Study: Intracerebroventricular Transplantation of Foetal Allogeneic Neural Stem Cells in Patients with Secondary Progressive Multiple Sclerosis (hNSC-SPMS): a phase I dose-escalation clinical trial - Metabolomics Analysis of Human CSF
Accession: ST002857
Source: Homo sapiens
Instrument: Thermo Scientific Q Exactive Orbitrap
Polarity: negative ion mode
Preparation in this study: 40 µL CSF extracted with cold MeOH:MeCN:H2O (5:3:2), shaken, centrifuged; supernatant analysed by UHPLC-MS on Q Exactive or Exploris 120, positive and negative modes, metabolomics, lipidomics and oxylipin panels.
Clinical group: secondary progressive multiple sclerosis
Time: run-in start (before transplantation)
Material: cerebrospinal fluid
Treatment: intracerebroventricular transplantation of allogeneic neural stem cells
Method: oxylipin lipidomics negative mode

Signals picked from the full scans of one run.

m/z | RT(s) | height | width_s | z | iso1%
229.0692 | 65 | 6.0e5 | 4 | 1 | 10
383.9766 | 65 | 3.8e5 | 4 | 1 | 15
243.0806 | 66 | 6.7e5 | 3 | 1 | 12
129.0547 | 74 | 1.1e6 | 12 | - | -
113.0708 | 91 | 3.5e5 | 147 | 1 | 6
131.0703 | 96 | 5.8e5 | 8 | - | -
109.0395 | 109 | 5.5e5 | 69 | - | -
150.0664 | 109 | 3.1e5 | 69 | - | -
130.0400 | 111 | 3.4e5 | 71 | - | -
106.0398 | 112 | 1.5e6 | 64 | 1 | 6
178.0980 | 113 | 5.4e5 | 63 | 1 | 10
120.0556 | 113 | 3.7e5 | 68 | 1 | 8
116.9273 | 115 | 2.4e6 | 151 | - | -
384.0008 | 130 | 1.9e6 | 3 | 1 | 25
409.9796 | 130 | 9.9e5 | 3 | 1 | 18
309.9636 | 131 | 6.3e5 | 5 | - | -
223.0280 | 135 | 2.3e7 | 3 | - | -
224.0273 | 135 | 3.0e6 | 3 | 1 | 9
225.0250 | 135 | 2.3e6 | 3 | 1 | 3
241.0388 | 135 | 1.5e6 | 3 | - | -
225.0074 | 135 | 1.3e6 | 3 | - | -
262.0988 | 139 | 5.6e5 | 3 | 1 | 21
261.0985 | 139 | 8.4e6 | 3 | 1 | 8
307.1042 | 139 | 1.2e6 | 3 | 1 | 13
299.0267 | 140 | 5.1e5 | 3 | - | -
421.1872 | 144 | 1.8e6 | 4 | 1 | 23
223.0281 | 145 | 2.4e7 | 3 | - | -
224.0273 | 145 | 3.1e6 | 3 | 1 | 9
225.0250 | 145 | 2.6e6 | 3 | 1 | 2
241.0388 | 145 | 1.4e6 | 2 | - | -
535.9970 | 145 | 3.8e5 | 2 | 1 | 43
225.0074 | 146 | 1.4e6 | 3 | - | -
299.0267 | 146 | 8.4e5 | 3 | - | -
299.0267 | 151 | 6.3e5 | 3 | - | -
241.0389 | 159 | 1.4e6 | 2 | - | -
150.9879 | 159 | 4.4e5 | 2 | - | -
242.1761 | 169 | 5.8e5 | 4 | 1 | 14
299.0267 | 171 | 6.5e5 | 3 | - | -
301.0059 | 182 | 3.7e5 | 3 | - | -
213.1493 | 183 | 4.0e5 | 8 | 1 | 13
297.0473 | 186 | 3.1e6 | 3 | - | -
298.0466 | 186 | 5.6e5 | 3 | - | -
299.0441 | 186 | 4.3e5 | 3 | - | -
223.1337 | 192 | 4.3e5 | 3 | 1 | 13
373.0454 | 196 | 3.8e5 | 5 | 1 | 26
299.0267 | 196 | 3.2e5 | 6 | - | -
297.0472 | 197 | 1.6e7 | 3 | 1 | 21
315.0581 | 197 | 1.0e6 | 3 | - | -
351.0346 | 197 | 6.3e5 | 3 | 1 | 21
291.0161 | 197 | 5.2e5 | 3 | - | -
317.0370 | 197 | 9.7e6 | 2 | 1 | 20
363.0427 | 197 | 2.9e6 | 2 | 1 | 23
353.0139 | 197 | 9.0e5 | 2 | 1 | 22
226.9866 | 197 | 4.8e5 | 2 | - | -
244.9974 | 197 | 3.4e5 | 2 | - | -
338.9843 | 203 | 4.1e5 | 5 | - | -
534.0353 | 204 | 5.3e5 | 4 | 1 | 54
299.0268 | 204 | 4.4e5 | 3 | - | -
238.6765 | 204 | 3.8e5 | 5 | - | -
223.0279 | 204 | 5.8e8 | 3 | - | -
239.0593 | 204 | 2.9e8 | 3 | - | -
225.0249 | 204 | 6.0e7 | 3 | 1 | 3
240.0587 | 204 | 3.7e7 | 3 | 1 | 10
241.0563 | 204 | 2.9e7 | 3 | 1 | 3
149.0082 | 204 | 2.0e6 | 4 | 1 | 4
285.0649 | 204 | 8.6e5 | 3 | - | -
275.0365 | 204 | 4.5e5 | 3 | - | -
242.0385 | 204 | 4.1e5 | 3 | - | -
206.9962 | 204 | 3.1e5 | 2 | - | -
224.0278 | 204 | 8.6e7 | 3 | 1 | 9
297.0470 | 204 | 1.1e7 | 2 | - | -
298.0464 | 204 | 2.0e6 | 2 | - | -
299.0437 | 204 | 1.4e6 | 3 | 1 | 15
283.0857 | 204 | 9.3e5 | 3 | - | -
463.1134 | 204 | 7.3e5 | 184 | - | -
341.9828 | 204 | 5.7e5 | 5 | - | -
315.0579 | 204 | 5.1e5 | 2 | - | -
189.0075 | 204 | 4.8e5 | 71 | - | -
112.9843 | 204 | 4.3e5 | 60 | - | -
373.0449 | 204 | 3.8e5 | 3 | 1 | 40
355.0285 | 204 | 3.8e5 | 5 | - | -
532.0379 | 205 | 1.9e6 | 4 | 1 | 43
483.9981 | 205 | 9.6e5 | 5 | 1 | 28
222.6784 | 205 | 1.4e6 | 2 | - | -
174.9553 | 205 | 1.1e6 | 105 | - | -
238.6721 | 205 | 7.1e5 | 2 | - | -
329.0297 | 205 | 3.5e5 | 6 | - | -
223.3757 | 205 | 2.2e6 | 2 | 1 | 14
239.4453 | 205 | 1.0e6 | 2 | - | -
116.9273 | 205 | 1.7e6 | 35 | - | -
222.6829 | 205 | 1.2e6 | 1 | - | -
383.9822 | 206 | 5.4e5 | 7 | 1 | 20
447.1344 | 214 | 1.8e6 | 3 | 1 | 21
227.0040 | 215 | 3.4e5 | 4 | - | -
225.0074 | 215 | 3.3e6 | 4 | - | -
226.0065 | 216 | 4.6e5 | 4 | 1 | 8
373.0453 | 218 | 3.6e5 | 3 | 1 | 24
285.0653 | 219 | 5.6e5 | 3 | - | -
511.2338 | 223 | 5.0e5 | 5 | 1 | 34
459.2027 | 224 | 6.8e6 | 2 | 1 | 28
299.0265 | 224 | 2.3e6 | 2 | - | -
449.1739 | 224 | 1.0e6 | 2 | 1 | 26
331.0528 | 224 | 2.0e6 | 2 | 1 | 20
300.0256 | 224 | 4.4e5 | 2 | - | -
377.0583 | 224 | 4.0e5 | 2 | 1 | 21
225.0073 | 225 | 4.5e6 | 4 | - | -
226.0065 | 225 | 6.4e5 | 4 | 1 | 8
293.1761 | 225 | 6.0e5 | 2 | 1 | 19
227.0041 | 225 | 4.7e5 | 4 | - | -
395.2439 | 228 | 3.8e5 | 2 | 1 | 25
371.0660 | 231 | 1.8e6 | 2 | 1 | 27
285.0653 | 231 | 1.2e7 | 2 | - | -
167.0192 | 231 | 2.1e6 | 2 | 1 | 3
286.0650 | 231 | 1.9e6 | 2 | 1 | 10
287.0621 | 231 | 1.2e6 | 2 | - | -
255.1966 | 231 | 5.9e5 | 3 | 1 | 14
194.0817 | 232 | 8.1e5 | 3 | 1 | 12
315.0580 | 232 | 1.2e6 | 2 | - | -
375.0247 | 234 | 3.4e5 | 3 | 1 | 27
301.0059 | 235 | 1.0e6 | 2 | - | -
373.0453 | 235 | 4.8e5 | 3 | 1 | 26
371.0660 | 235 | 7.8e6 | 3 | 1 | 31
297.0473 | 235 | 2.6e6 | 3 | - | -
425.0535 | 235 | 5.9e5 | 3 | 1 | 34
389.0768 | 235 | 5.4e5 | 3 | 1 | 29
298.0464 | 235 | 5.2e5 | 3 | - | -
299.0266 | 236 | 5.3e6 | 2 | - | -
300.0259 | 236 | 1.1e6 | 2 | - | -
301.0232 | 236 | 7.2e5 | 2 | - | -
345.0320 | 238 | 1.9e6 | 2 | 1 | 21
447.0642 | 241 | 3.7e5 | 2 | 1 | 38
300.0427 | 242 | 8.7e5 | 2 | 1 | 11
349.0552 | 242 | 7.9e5 | 2 | 1 | 20
359.0840 | 242 | 5.6e5 | 2 | 1 | 20
136.0467 | 242 | 3.7e5 | 3 | 1 | 12
313.0785 | 242 | 8.9e7 | 2 | 1 | 29
297.0471 | 242 | 4.7e7 | 2 | 1 | 22
135.0471 | 242 | 7.5e6 | 2 | 1 | 4
137.0264 | 242 | 2.0e6 | 2 | 1 | 3
316.0747 | 242 | 1.8e6 | 2 | 1 | 9
315.0586 | 242 | 1.2e6 | 3 | - | -
317.0716 | 242 | 5.8e5 | 2 | 1 | 11
233.1545 | 246 | 3.7e5 | 2 | 1 | 17
299.0266 | 247 | 2.1e6 | 4 | - | -
300.0257 | 247 | 4.1e5 | 4 | 1 | 7
257.1759 | 249 | 1.2e6 | 2 | 1 | 16
325.1635 | 249 | 4.0e5 | 2 | 1 | 17
377.0039 | 251 | 1.8e6 | 2 | 1 | 28
449.0436 | 251 | 7.7e5 | 2 | 1 | 35
299.0265 | 253 | 2.6e6 | 3 | - | -
300.0257 | 253 | 4.8e5 | 3 | 1 | 6
265.1479 | 254 | 3.9e6 | 3 | 1 | 13
301.0233 | 254 | 3.3e5 | 3 | - | -
223.0280 | 254 | 2.5e7 | 3 | - | -
224.0274 | 254 | 3.6e6 | 3 | 1 | 8
225.0250 | 254 | 2.6e6 | 3 | 1 | 2
297.1531 | 254 | 1.2e6 | 7 | 1 | 18
315.2541 | 255 | 1.6e6 | 2 | 1 | 21
373.0453 | 257 | 4.3e6 | 2 | 1 | 29
419.0510 | 257 | 3.9e5 | 2 | 1 | 30
431.0328 | 258 | 7.4e5 | 2 | 1 | 35
299.0266 | 260 | 1.7e6 | 6 | - | -
241.0388 | 260 | 4.3e5 | 3 | - | -
300.0256 | 260 | 3.2e5 | 6 | - | -
313.0786 | 260 | 2.6e7 | 2 | 1 | 28
359.0841 | 260 | 5.2e6 | 2 | 1 | 22
349.0553 | 260 | 5.5e5 | 2 | 1 | 19
316.0742 | 260 | 4.7e5 | 2 | 1 | 9
391.0196 | 261 | 4.0e5 | 2 | 1 | 28
419.3017 | 262 | 7.1e5 | 2 | 1 | 25
417.2859 | 262 | 6.2e5 | 2 | 1 | 22
135.0470 | 264 | 9.9e5 | 2 | 1 | 6
112.9843 | 264 | 4.3e5 | 5 | - | -
165.0398 | 264 | 4.3e8 | 3 | 1 | 4
149.0084 | 264 | 2.4e8 | 3 | 1 | 3
166.0396 | 264 | 4.3e7 | 3 | 1 | 6
150.0081 | 264 | 2.4e7 | 3 | 1 | 5
209.0665 | 264 | 1.1e7 | 3 | 1 | 5
373.0452 | 264 | 4.7e6 | 7 | 1 | 27
423.0740 | 264 | 2.4e6 | 3 | 1 | 27
387.0973 | 264 | 2.4e6 | 3 | 1 | 29
167.0191 | 264 | 2.1e6 | 3 | 1 | 3
433.1026 | 264 | 1.5e6 | 2 | 1 | 32
419.0508 | 264 | 1.2e6 | 2 | 1 | 32
211.0457 | 264 | 8.9e5 | 3 | - | -
371.0659 | 264 | 5.8e5 | 3 | 1 | 31
118.9611 | 264 | 5.1e5 | 2 | - | -
309.1742 | 264 | 4.8e5 | 3 | 1 | 20
169.0337 | 264 | 4.8e5 | 2 | - | -
147.0293 | 264 | 4.1e5 | 2 | - | -
133.9847 | 264 | 3.8e5 | 2 | - | -
210.0660 | 264 | 9.2e5 | 3 | 1 | 8
150.9878 | 264 | 7.4e5 | 2 | - | -
207.0873 | 264 | 5.2e5 | 3 | - | -
165.2601 | 265 | 1.3e6 | 3 | 1 | 14
165.2619 | 265 | 1.8e6 | 2 | 1 | 11
164.8172 | 265 | 1.2e6 | 3 | 1 | 7
221.1542 | 265 | 7.0e5 | 2 | 1 | 19
164.8198 | 265 | 1.0e6 | 3 | - | -
419.3016 | 267 | 3.5e5 | 2 | - | -
311.1688 | 267 | 3.0e6 | 8 | 1 | 18
509.0098 | 268 | 8.3e5 | 2 | 1 | 39
304.9644 | 268 | 5.9e5 | 2 | - | -
743.1400 | 268 | 5.1e5 | 2 | 1 | 61
517.0306 | 268 | 4.5e5 | 2 | 1 | 38
301.0233 | 268 | 3.7e5 | 3 | - | -
389.0767 | 268 | 1.1e8 | 3 | 1 | 34
435.0820 | 268 | 5.5e7 | 3 | 1 | 35
449.0433 | 268 | 1.3e7 | 2 | 1 | 37
425.0535 | 268 | 9.0e6 | 3 | 1 | 29
599.0605 | 268 | 6.6e6 | 2 | 1 | 51
671.1002 | 268 | 6.2e6 | 2 | 1 | 60
521.0828 | 268 | 3.6e6 | 2 | 1 | 41
299.0266 | 268 | 2.7e6 | 3 | - | -
317.0370 | 268 | 2.6e6 | 3 | - | -
495.0490 | 268 | 2.3e6 | 2 | 1 | 37
479.1084 | 268 | 2.2e6 | 3 | 1 | 33
377.0041 | 268 | 1.5e6 | 2 | 1 | 31
393.0701 | 268 | 1.2e6 | 3 | 1 | 17
359.0844 | 268 | 8.6e5 | 3 | 1 | 18
112.9843 | 268 | 8.3e5 | 3 | - | -
345.0319 | 268 | 7.7e5 | 3 | 1 | 22
457.0644 | 268 | 7.6e5 | 3 | 1 | 32
439.0756 | 268 | 6.2e5 | 3 | 1 | 19
423.0094 | 268 | 5.8e5 | 2 | 1 | 29
429.0464 | 268 | 5.5e5 | 3 | 1 | 32
300.0257 | 268 | 5.4e5 | 3 | - | -
493.1242 | 268 | 5.4e5 | 3 | 1 | 41
318.0361 | 268 | 5.2e5 | 3 | - | -
282.9947 | 268 | 4.2e5 | 3 | 1 | 21
585.0992 | 268 | 4.0e5 | 2 | 1 | 54
567.0884 | 268 | 3.8e5 | 2 | 1 | 58
418.9589 | 268 | 3.4e5 | 2 | 1 | 30
319.0333 | 268 | 3.2e5 | 3 | 1 | 15
375.0420 | 269 | 8.1e5 | 8 | 1 | 25
375.0247 | 269 | 6.7e5 | 3 | 1 | 25
419.3017 | 270 | 5.6e5 | 2 | 1 | 24
419.0509 | 271 | 3.9e6 | 3 | 1 | 31
277.1446 | 272 | 4.9e5 | 2 | 1 | 17
417.2860 | 275 | 8.5e5 | 2 | 1 | 26
419.3018 | 275 | 8.2e5 | 2 | 1 | 23
297.0472 | 277 | 7.5e6 | 2 | - | -
298.0470 | 277 | 1.7e6 | 2 | - | -
299.0439 | 277 | 1.0e6 | 2 | - | -
315.0580 | 277 | 4.1e5 | 2 | - | -
599.0604 | 279 | 1.8e6 | 3 | 1 | 53
311.2019 | 280 | 1.4e6 | 2 | 1 | 23
325.1844 | 283 | 2.8e6 | 8 | 1 | 19
293.1795 | 283 | 8.3e5 | 3 | 1 | 14
439.0690 | 287 | 6.8e5 | 2 | 1 | 32
403.0921 | 288 | 1.4e7 | 2 | 1 | 31
449.0977 | 288 | 2.5e6 | 2 | 1 | 31
567.4379 | 288 | 3.8e5 | 4 | 1 | 41
497.0928 | 289 | 5.1e6 | 3 | 1 | 37
211.0458 | 289 | 9.1e5 | 2 | - | -
221.0485 | 289 | 3.5e5 | 2 | - | -
150.9878 | 289 | 3.2e5 | 3 | - | -
223.0279 | 290 | 4.5e8 | 3 | - | -
239.0593 | 290 | 3.4e8 | 3 | - | -
165.0399 | 290 | 1.5e8 | 3 | 1 | 4
149.0084 | 290 | 6.5e7 | 3 | 1 | 3
224.0274 | 290 | 6.0e7 | 3 | 1 | 10
240.0589 | 290 | 4.8e7 | 3 | 1 | 10
225.0249 | 290 | 4.6e7 | 3 | 1 | 3
241.0563 | 290 | 3.6e7 | 3 | 1 | 2
166.0395 | 290 | 1.5e7 | 3 | 1 | 6
507.1213 | 290 | 9.4e6 | 3 | 1 | 39
150.0081 | 290 | 6.4e6 | 3 | 1 | 5
209.0666 | 290 | 3.5e6 | 3 | 1 | 4
285.0650 | 290 | 1.3e6 | 3 | 1 | 13
158.9746 | 290 | 8.9e5 | 190 | - | -
283.0858 | 290 | 8.2e5 | 3 | - | -
299.0437 | 290 | 7.7e5 | 5 | 1 | 16
167.0192 | 290 | 7.3e5 | 3 | - | -
501.0875 | 290 | 4.8e5 | 3 | 1 | 35
100.9322 | 290 | 4.5e5 | 6 | - | -
206.9960 | 290 | 4.3e5 | 2 | - | -
135.0471 | 290 | 3.2e5 | 3 | - | -
499.0720 | 290 | 1.5e6 | 2 | 1 | 34
223.3754 | 290 | 1.4e6 | 3 | 1 | 14
222.6786 | 290 | 1.4e6 | 1 | - | -
239.4450 | 290 | 9.8e5 | 3 | - | -
238.6716 | 290 | 9.5e5 | 1 | - | -
301.0056 | 290 | 9.1e5 | 3 | 1 | 17
165.2611 | 290 | 5.3e5 | 3 | - | -
164.8174 | 290 | 4.9e5 | 2 | - | -
343.0527 | 290 | 4.1e5 | 2 | - | -
373.0451 | 290 | 1.8e7 | 2 | 1 | 30
463.0956 | 290 | 1.7e6 | 2 | 1 | 45
509.1003 | 290 | 9.7e5 | 2 | 1 | 45
222.6835 | 290 | 7.5e5 | 1 | - | -
419.0509 | 290 | 7.1e5 | 2 | 1 | 25
238.6770 | 290 | 5.6e5 | 1 | - | -
228.9657 | 290 | 4.8e5 | 2 | - | -
441.0325 | 290 | 4.3e5 | 2 | 1 | 31
553.1269 | 290 | 3.2e5 | 2 | 1 | 56
445.0848 | 291 | 4.2e5 | 3 | 1 | 35
297.0471 | 292 | 5.9e6 | 5 | - | -
298.0462 | 292 | 1.1e6 | 5 | - | -
433.1027 | 292 | 1.8e6 | 3 | 1 | 27
299.0265 | 293 | 6.9e5 | 6 | - | -
447.0641 | 294 | 1.7e6 | 3 | 1 | 36
493.0696 | 294 | 5.3e5 | 2 | 1 | 35
373.0452 | 297 | 4.0e6 | 2 | 1 | 28
599.0603 | 297 | 4.5e5 | 2 | 1 | 49
463.0956 | 297 | 3.6e5 | 2 | 1 | 34
339.1999 | 297 | 1.6e6 | 7 | 1 | 21
493.0697 | 298 | 7.8e5 | 3 | 1 | 37
371.0660 | 299 | 2.1e6 | 2 | 1 | 27
387.0974 | 300 | 2.0e6 | 3 | 1 | 29
433.1028 | 300 | 1.0e6 | 3 | 1 | 32
373.0453 | 301 | 4.3e6 | 2 | 1 | 27
447.0642 | 302 | 1.6e6 | 9 | 1 | 35
225.0073 | 302 | 1.2e6 | 8 | 1 | 2
493.0698 | 305 | 3.6e6 | 3 | 1 | 40
575.0703 | 306 | 1.7e6 | 3 | 1 | 44
449.0435 | 307 | 1.3e7 | 3 | 1 | 39
521.0828 | 307 | 4.1e6 | 3 | 1 | 47
495.0492 | 307 | 1.6e6 | 3 | 1 | 38
585.0992 | 307 | 1.4e6 | 3 | 1 | 47
377.0039 | 307 | 1.2e6 | 3 | 1 | 27
517.0308 | 307 | 1.1e6 | 3 | 1 | 38
423.0096 | 307 | 4.8e5 | 3 | 1 | 30
304.9644 | 307 | 4.3e5 | 3 | - | -
419.0510 | 307 | 3.2e5 | 3 | 1 | 31
599.0605 | 307 | 1.6e6 | 3 | 1 | 53
567.0886 | 307 | 8.1e5 | 3 | 1 | 45
629.1259 | 307 | 3.3e5 | 4 | 1 | 47
681.2968 | 307 | 3.9e6 | 3 | 1 | 39
657.1383 | 307 | 5.5e5 | 3 | 1 | 56
671.2683 | 308 | 3.6e5 | 3 | 1 | 34
371.0660 | 312 | 1.1e6 | 6 | 1 | 28
447.0640 | 316 | 2.0e6 | 2 | 1 | 34
357.0139 | 316 | 9.1e5 | 3 | 1 | 32
377.2730 | 317 | 4.3e5 | 60 | - | -
209.0666 | 317 | 7.8e5 | 4 | - | -
116.9272 | 317 | 5.9e5 | 42 | - | -
100.9322 | 317 | 4.5e5 | 5 | - | -
223.0278 | 317 | 3.6e8 | 3 | - | -
225.0249 | 317 | 3.6e7 | 3 | 1 | 2
297.0470 | 317 | 3.0e7 | 3 | - | -
149.0084 | 317 | 1.6e7 | 3 | 1 | 3
298.0461 | 317 | 5.9e6 | 3 | - | -
571.1115 | 317 | 5.4e6 | 4 | 1 | 45
135.0471 | 317 | 4.8e6 | 3 | 1 | 4
299.0438 | 317 | 4.0e6 | 3 | - | -
222.6775 | 317 | 1.7e6 | 2 | - | -
238.6705 | 317 | 1.7e6 | 2 | - | -
285.0650 | 317 | 1.5e6 | 3 | 1 | 14
150.0080 | 317 | 1.4e6 | 3 | 1 | 6
137.0263 | 317 | 9.3e5 | 3 | - | -
317.0715 | 317 | 8.9e5 | 3 | - | -
312.4959 | 317 | 5.9e5 | 2 | - | -
625.1665 | 317 | 4.8e5 | 4 | 1 | 63
315.0575 | 317 | 4.6e5 | 3 | - | -
211.0456 | 317 | 4.5e5 | 3 | - | -
239.0593 | 317 | 3.6e8 | 3 | - | -
313.0785 | 317 | 1.4e8 | 3 | 1 | 23
240.0590 | 317 | 5.9e7 | 3 | 1 | 8
224.0272 | 317 | 4.7e7 | 3 | 1 | 9
165.0399 | 317 | 4.3e7 | 3 | 1 | 4
241.0563 | 317 | 3.7e7 | 3 | 1 | 2
581.1403 | 317 | 3.6e7 | 3 | 1 | 47
166.0394 | 317 | 4.6e6 | 3 | 1 | 7
223.3758 | 317 | 2.7e6 | 2 | 1 | 13
239.4455 | 317 | 2.7e6 | 3 | 1 | 14
359.0839 | 317 | 1.2e6 | 3 | 1 | 31
313.6574 | 317 | 9.6e5 | 2 | 1 | 25
283.0857 | 317 | 6.5e5 | 4 | - | -
300.0430 | 317 | 4.8e5 | 3 | - | -
206.9961 | 317 | 4.2e5 | 3 | - | -
165.2613 | 317 | 3.7e5 | 3 | - | -
222.6834 | 318 | 1.4e6 | 3 | - | -
238.6771 | 318 | 1.3e6 | 3 | - | -
312.5057 | 318 | 4.6e5 | 2 | - | -
112.9843 | 318 | 4.6e5 | 26 | - | -
589.0864 | 318 | 4.3e5 | 2 | 1 | 49
586.1360 | 318 | 3.7e5 | 3 | - | -
463.0590 | 319 | 2.8e6 | 3 | 1 | 41
387.0608 | 319 | 4.6e5 | 2 | 1 | 24
521.0825 | 319 | 1.0e6 | 3 | 1 | 41
449.0434 | 320 | 5.9e5 | 3 | 1 | 42
523.0620 | 320 | 7.9e5 | 2 | 1 | 49
299.0265 | 321 | 1.6e6 | 3 | - | -
371.0660 | 323 | 9.3e5 | 4 | 1 | 27
463.0591 | 324 | 2.2e6 | 3 | 1 | 37
599.0604 | 324 | 2.1e6 | 3 | 1 | 52
645.0660 | 324 | 7.5e5 | 3 | 1 | 55
635.0371 | 324 | 4.5e5 | 2 | 1 | 48
509.0096 | 324 | 3.3e5 | 3 | 1 | 41
449.3122 | 326 | 4.5e5 | 3 | 1 | 25
523.0622 | 326 | 1.3e6 | 4 | 1 | 44
671.1002 | 329 | 8.0e6 | 3 | 1 | 64
707.0769 | 329 | 4.6e5 | 2 | 1 | 51
581.0491 | 329 | 3.9e5 | 3 | 1 | 51
375.2753 | 331 | 2.1e6 | 2 | 1 | 22
365.2465 | 331 | 4.2e5 | 3 | 1 | 22
255.2330 | 331 | 3.2e5 | 3 | - | -
300.0256 | 333 | 4.0e5 | 7 | - | -
671.1002 | 334 | 7.7e6 | 3 | 1 | 61
